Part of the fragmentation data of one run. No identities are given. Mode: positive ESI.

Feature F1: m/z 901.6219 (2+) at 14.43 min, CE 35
- 173.4594 999
- 603.5341 302
- 181.1312 64
- 501.6588 63
- 277.5991 62
- 557.3218 61
- 265.7895 60
- 271.7376 58
- 369.7139 57
- 220.1814 56
- 194.4426 56
- 221.9012 53
- 161.3610 45

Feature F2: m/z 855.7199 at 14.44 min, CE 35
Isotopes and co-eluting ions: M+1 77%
- 855.7211 999
- 323.1273 218
- 325.1432 153
- 589.4229 132
- 797.7183 92
- 562.7841 63
- 447.2407 59
- 261.8107 55
- 347.0926 55
- 187.0750 54
- 198.1528 53
- 261.7924 51
- 487.3120 49
- 289.0241 47
- 391.2743 47

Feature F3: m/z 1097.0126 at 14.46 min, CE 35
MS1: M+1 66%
- 109.1010 999
- 121.1006 815
- 467.2978 747
- 133.0856 705
- 325.1955 593
- 105.0698 568
- 107.0849 458
- 128.9644 458
- 140.1632 437
- 119.0852 412

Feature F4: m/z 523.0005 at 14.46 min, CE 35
- 89.0594 999
- 193.1212 872
- 133.0857 864
- 436.2943 796
- 177.2010 760
- 398.2070 749
- 336.1702 747
- 95.1149 692
- 112.1277 671
- 288.1400 669
- 216.7576 599

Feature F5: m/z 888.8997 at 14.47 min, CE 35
- 314.7685 999
- 768.1567 940
- 601.8633 817
- 287.6891 748
- 176.9438 592
- 140.8603 590
- 149.0876 558
- 107.9514 487

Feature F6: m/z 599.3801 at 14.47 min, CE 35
- 89.0594 999
- 133.0855 758
- 177.1119 466
- 148.0216 390
- 76.9804 329

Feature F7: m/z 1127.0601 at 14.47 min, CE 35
- 109.1008 999
- 149.1321 925
- 121.1009 809
- 107.0852 756
- 546.5973 554
- 1121.8843 519
- 1068.1017 511
- 133.1006 492
- 123.1164 486
- 119.0852 477
- 311.2746 463
- 159.1167 461
- 521.1429 460
- 407.0982 458
- 400.6893 453
- 175.1474 449
- 290.7419 442
- 462.4853 438
- 480.7990 436
- 198.8931 408
- 265.2691 402
- 288.9659 384
- 161.1323 333
- 115.9701 293
- 111.1163 288

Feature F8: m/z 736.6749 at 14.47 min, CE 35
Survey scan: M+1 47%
- 736.6747 999
- 412.6880 13
- 406.9484 13
- 715.6208 13
- 518.4987 12
- 183.1132 12
- 287.0327 11
- 202.1321 11
- 151.9711 10
- 125.0429 10
- 132.9341 8
- 86.8986 7

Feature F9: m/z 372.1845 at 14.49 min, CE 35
- 372.1846 999
- 106.0648 187
- 133.0856 144
- 80.9478 100
- 146.9890 100
- 129.0547 97
- 209.8265 96
- 199.1837 95
- 203.9365 95
- 297.8095 95
- 239.0621 91
- 247.1608 89
- 67.0159 80

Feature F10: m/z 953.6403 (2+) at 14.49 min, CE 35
- 173.4645 999
- 173.4553 328
- 1368.0060 280
- 341.7339 226
- 424.0111 212
- 462.1694 205
- 293.7581 204
- 232.8354 204
- 355.0814 201
- 306.8193 196
- 304.3590 194
- 288.2509 193
- 284.3522 186
- 192.8604 177

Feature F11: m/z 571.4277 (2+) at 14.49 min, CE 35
- 173.4623 999
- 133.0855 657
- 573.3630 495
- 177.1118 287
- 371.2275 205
- 555.4368 162
- 373.2324 142
- 372.2312 106
- 325.1995 87
- 127.7451 86
- 211.7710 84
- 191.7523 82
- 109.4240 81
- 137.7450 79
- 131.0698 70
- 115.8701 67
- 118.6869 65
- 130.2847 59
- 116.1460 58

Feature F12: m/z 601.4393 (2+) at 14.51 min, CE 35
- 173.4597 999
- 133.0855 251
- 177.1119 146
- 221.1371 77
- 299.5938 74
- 277.9222 72
- 290.3203 70
- 220.5839 70
- 428.3846 68
- 134.0885 58
- 128.6439 50
- 130.1712 48
- 112.1270 44

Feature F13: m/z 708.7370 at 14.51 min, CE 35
- 708.7369 999
- 495.2664 373
- 663.4536 251
- 439.2036 217
- 607.3903 207
- 551.3284 182
- 383.1416 167
- 327.0784 81
- 227.2006 39
- 89.0596 28
- 691.4645 19
- 291.6778 18
- 133.0860 16
- 416.1223 15
- 276.7256 15
- 277.2176 13
- 186.1449 13
- 422.1436 13
- 273.0795 13
- 592.2030 13
- 440.9873 12

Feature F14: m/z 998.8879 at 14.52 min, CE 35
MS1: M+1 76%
- 998.8935 999
- 883.7235 294
- 698.8260 287
- 719.7760 275
- 334.7573 264
- 812.7161 257
- 213.1876 242
- 119.1247 169
- 125.9834 158
- 99.0091 112

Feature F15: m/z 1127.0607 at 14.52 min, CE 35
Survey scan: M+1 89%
- 412.3552 999
- 911.1361 979
- 626.1431 960
- 747.4871 929
- 546.6584 902
- 784.5542 863
- 164.1879 861
- 913.6397 859
- 391.3077 837
- 121.1008 806
- 211.2576 746
- 109.1010 710
- 137.8378 674
- 107.8707 550
- 108.8657 509

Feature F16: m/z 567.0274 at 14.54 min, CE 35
- 89.0595 999
- 317.8887 912
- 181.9513 906
- 177.1116 879
- 82.9654 850
- 100.0851 838
- 90.8852 823

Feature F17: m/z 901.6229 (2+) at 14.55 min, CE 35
- 173.4652 999
- 173.4558 788
- 603.5320 472
- 1552.1199 130
- 1325.2513 125
- 443.0520 125
- 776.6078 124
- 242.9755 124
- 247.0354 121
- 487.8896 104
- 204.9141 97
- 176.5251 96

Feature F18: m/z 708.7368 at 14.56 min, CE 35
- 708.7369 999
- 663.4532 220
- 495.2663 220
- 607.3906 125
- 551.3279 108
- 439.2038 95
- 383.1415 71
- 327.0783 40
- 227.2009 18
- 691.4616 14
- 133.0860 14
- 89.0597 10
- 212.2491 8
- 298.9599 7
- 279.9730 7
- 694.8819 7
- 150.0965 7
- 328.8947 7
- 570.6219 7
- 300.1638 7

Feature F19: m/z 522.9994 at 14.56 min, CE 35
- 89.0593 999
- 432.5187 421
- 278.2959 400
- 459.0609 400
- 249.8669 382
- 485.9525 382

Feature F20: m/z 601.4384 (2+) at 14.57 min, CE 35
- 173.4633 999
- 133.0854 493
- 177.1117 179
- 173.4550 160
- 520.6480 128
- 964.8716 121
- 437.9016 120
- 502.3936 113
- 501.7342 111
- 432.1013 110
- 383.2893 108
- 357.6667 107
- 227.8496 103
- 316.8355 101
- 262.1644 101
- 166.4276 96
- 532.2061 94
- 283.9355 91
- 226.3571 88
- 174.3330 87
- 216.8434 85
- 127.2453 82
- 132.9240 80
- 138.2379 79
- 148.1402 74
- 124.4781 64
- 110.9170 62

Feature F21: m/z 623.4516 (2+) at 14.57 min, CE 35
- 173.4631 999
- 625.3903 249
- 177.1115 165
- 133.0854 142
- 416.0157 122
- 625.6459 120
- 551.4592 111
- 386.9383 110
- 1006.6936 108
- 1114.6389 105
- 658.4891 104
- 385.6726 98
- 205.2132 94
- 143.0836 90
- 249.4043 88
- 262.1037 86
- 181.1975 84
- 161.1773 83
- 177.0146 81
- 146.5803 80
- 120.2420 78
- 141.5741 76
- 162.1210 74
- 117.0281 72
- 123.7219 70
- 114.0259 68
- 116.2940 67

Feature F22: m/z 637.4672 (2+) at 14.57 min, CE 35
- 173.4627 999
- 147.3523 390
- 147.3627 372
- 639.6615 340
- 133.0858 278
- 173.4536 216
- 299.0611 213
- 147.3731 183
- 348.3781 164
- 1119.8295 160
- 633.1794 154
- 336.2503 148
- 147.3430 145
- 234.5679 144
- 286.0314 144
- 445.4825 137
- 416.0079 136
- 274.9023 133
- 457.4058 128
- 329.2885 125
- 166.6787 124
- 147.3818 117
- 147.4011 116
- 147.3341 114
- 154.0400 111
- 152.4419 109
- 114.5975 102
- 121.3676 96

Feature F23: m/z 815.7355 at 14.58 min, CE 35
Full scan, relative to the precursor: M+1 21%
- 815.7363 999
- 798.7102 350
- 531.4086 36
- 532.4119 18
- 165.0905 15
- 277.2869 13
- 589.5938 13
- 671.7513 13
- 518.7125 12
- 321.3200 12
- 527.6855 12
- 350.8703 11
- 676.4355 11

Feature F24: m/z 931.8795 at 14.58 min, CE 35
- 931.8787 999
- 133.0854 50
- 495.4930 46
- 835.9568 45
- 572.7183 44
- 781.1119 41
- 429.4696 39
- 371.2899 37
- 622.7475 37
- 793.3094 37
- 329.0255 36
- 365.7174 36
- 520.7090 36
- 158.8653 36
- 485.6807 35
- 493.4680 33
- 163.1658 33
- 245.2660 32
- 183.0180 32
- 156.9384 31
- 102.1317 21
- 104.0498 20
- 95.9023 19

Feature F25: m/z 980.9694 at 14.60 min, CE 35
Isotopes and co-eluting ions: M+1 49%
- 299.8771 999
- 456.7994 975
- 936.2128 888
- 265.7748 873
- 251.0322 868
- 239.8934 859
- 159.1762 849
- 150.9590 804
- 109.1011 665
- 144.1746 619

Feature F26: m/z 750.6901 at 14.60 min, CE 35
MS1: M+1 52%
- 750.6900 999
- 436.3952 12
- 232.2302 11
- 709.3837 10
- 662.9277 10
- 461.2416 10
- 471.1744 9
- 390.4536 9
- 356.8004 9
- 150.1178 7
- 123.0928 7
- 128.1044 6
- 101.0654 6

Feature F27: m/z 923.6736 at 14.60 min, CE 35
- 133.0855 999
- 650.6129 641
- 664.6307 456
- 778.5269 392
- 378.0698 368
- 423.7447 358
- 423.2249 345
- 656.8869 325
- 277.1882 323
- 228.1277 319
- 457.3535 307
- 229.0292 273
- 154.1495 271
- 116.0327 218
- 105.9811 195

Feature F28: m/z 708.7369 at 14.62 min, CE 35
- 708.7424 999
- 495.2693 450
- 663.4580 407
- 607.3951 259
- 551.3319 236
- 439.2061 215
- 383.1438 188
- 327.0801 87
- 89.0601 45
- 227.2019 43
- 277.2173 27
- 133.0865 21
- 177.1128 20
- 691.4650 18
- 519.5333 15
- 267.8959 14
- 233.1906 14
- 657.7253 14

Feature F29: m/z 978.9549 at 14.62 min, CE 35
- 943.9188 999
- 276.7999 431
- 277.1217 389
- 327.0209 364
- 188.9550 299
- 127.8896 259
- 109.1451 245
- 115.8485 241
- 110.0857 235
- 121.9287 212
- 97.9215 205
- 98.9156 195
- 98.9119 178

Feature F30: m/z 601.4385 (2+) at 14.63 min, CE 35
- 173.4656 999
- 173.4560 932
- 133.0855 926
- 416.2568 334
- 417.2596 326
- 177.1121 253
- 437.9417 223
- 1131.3243 220
- 289.1061 215
- 332.4551 208
- 549.8685 206
- 969.4216 202
- 581.0974 199
- 265.8383 199
- 912.9601 197
- 604.2491 195
- 589.9116 194
- 352.9318 193
- 227.5120 192
- 251.7533 174
- 219.4741 171
- 183.5605 168
- 222.9355 165
- 185.0430 163
- 159.9187 161
- 124.3687 159
- 124.0985 146
- 111.1159 136
- 115.9587 131
- 112.1710 130
- 114.2115 125
- 123.7300 124

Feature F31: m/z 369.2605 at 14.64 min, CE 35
- 369.2608 999
- 177.8938 394
- 266.7072 392
- 177.0224 366
- 83.0711 310

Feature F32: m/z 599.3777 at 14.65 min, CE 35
- 89.0593 999
- 87.0438 364
- 305.3236 363
- 495.5554 352
- 407.1946 339
- 180.1407 325
- 99.9809 290

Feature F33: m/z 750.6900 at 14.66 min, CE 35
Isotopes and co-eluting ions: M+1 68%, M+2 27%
- 750.6898 999
- 173.4638 61
- 173.4548 13
- 504.3920 6

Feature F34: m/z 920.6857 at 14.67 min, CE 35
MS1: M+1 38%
- 646.9825 999
- 305.8708 995
- 133.0854 994
- 733.7107 976
- 512.9277 876
- 441.8369 839
- 177.1116 692
- 765.1954 683
- 266.8510 657
- 190.2250 625
- 159.1585 622
- 95.1035 395

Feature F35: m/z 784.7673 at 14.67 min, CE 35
- 784.7671 999
- 425.4478 34
- 207.9723 33
- 185.9707 30
- 204.7917 30
- 140.9500 28
- 159.9823 26
- 174.1707 22
- 136.1371 21
- 111.9544 20
- 105.8617 17
- 103.0453 15

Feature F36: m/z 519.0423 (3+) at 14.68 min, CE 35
- 173.4644 999
- 503.3057 449
- 173.4548 435
- 133.0855 341
- 177.1116 226
- 571.3203 119
- 1437.6732 111
- 456.2715 109
- 177.0549 104
- 380.4227 102
- 599.9608 100
- 736.2270 98
- 199.1601 97
- 373.3352 89
- 176.4073 86
- 176.8376 75

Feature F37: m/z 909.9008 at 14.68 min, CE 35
- 891.8803 999
- 133.0856 721
- 806.4811 476
- 219.9332 460
- 323.2439 449
- 394.1640 431
- 143.0661 394
- 161.1787 340
- 106.8850 334
- 155.0371 328
- 109.1010 305
- 97.1010 292
- 121.1004 291
- 129.0071 286
- 93.0698 260

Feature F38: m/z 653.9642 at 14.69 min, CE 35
- 89.0594 999
- 276.1378 555
- 341.0949 481
- 220.8124 479
- 350.1540 466
- 88.9001 456
- 377.3164 452
- 117.1221 427

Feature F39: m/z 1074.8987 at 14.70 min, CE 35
- 187.0751 999
- 797.0905 723
- 561.7267 677
- 284.7290 676
- 147.1163 654
- 562.4650 647
- 298.1040 639
- 224.1864 630
- 149.1319 618
- 796.8723 618
- 248.9922 615
- 224.2009 576
- 107.0851 574
- 126.1674 512
- 121.1011 502

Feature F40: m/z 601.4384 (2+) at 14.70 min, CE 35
- 173.4583 999
- 133.0855 298
- 173.4677 205
- 177.1118 97
- 603.5483 93
- 221.1379 80
- 236.1763 73
- 134.0892 72
- 831.2784 70
- 424.4344 69
- 146.8781 69
- 417.2584 68
- 392.1021 62
- 231.4076 61
- 267.9614 61
- 228.7212 59
- 289.5262 59
- 381.8544 58
- 212.9055 57
- 150.8405 56
- 191.2261 51
- 158.8331 50
- 144.7347 47
- 157.2417 45
- 132.4573 43
- 129.4061 42
- 113.3894 41

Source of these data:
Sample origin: Homo sapiens
Mass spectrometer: Obitrap ID-X Tribrid
Study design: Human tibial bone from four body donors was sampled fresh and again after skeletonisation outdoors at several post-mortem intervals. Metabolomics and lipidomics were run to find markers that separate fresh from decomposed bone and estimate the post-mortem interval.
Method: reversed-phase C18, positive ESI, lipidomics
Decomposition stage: Skeletonised
Clinical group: deceased body donor
Time: 219 days post-mortem
Material: tibial bone
Project: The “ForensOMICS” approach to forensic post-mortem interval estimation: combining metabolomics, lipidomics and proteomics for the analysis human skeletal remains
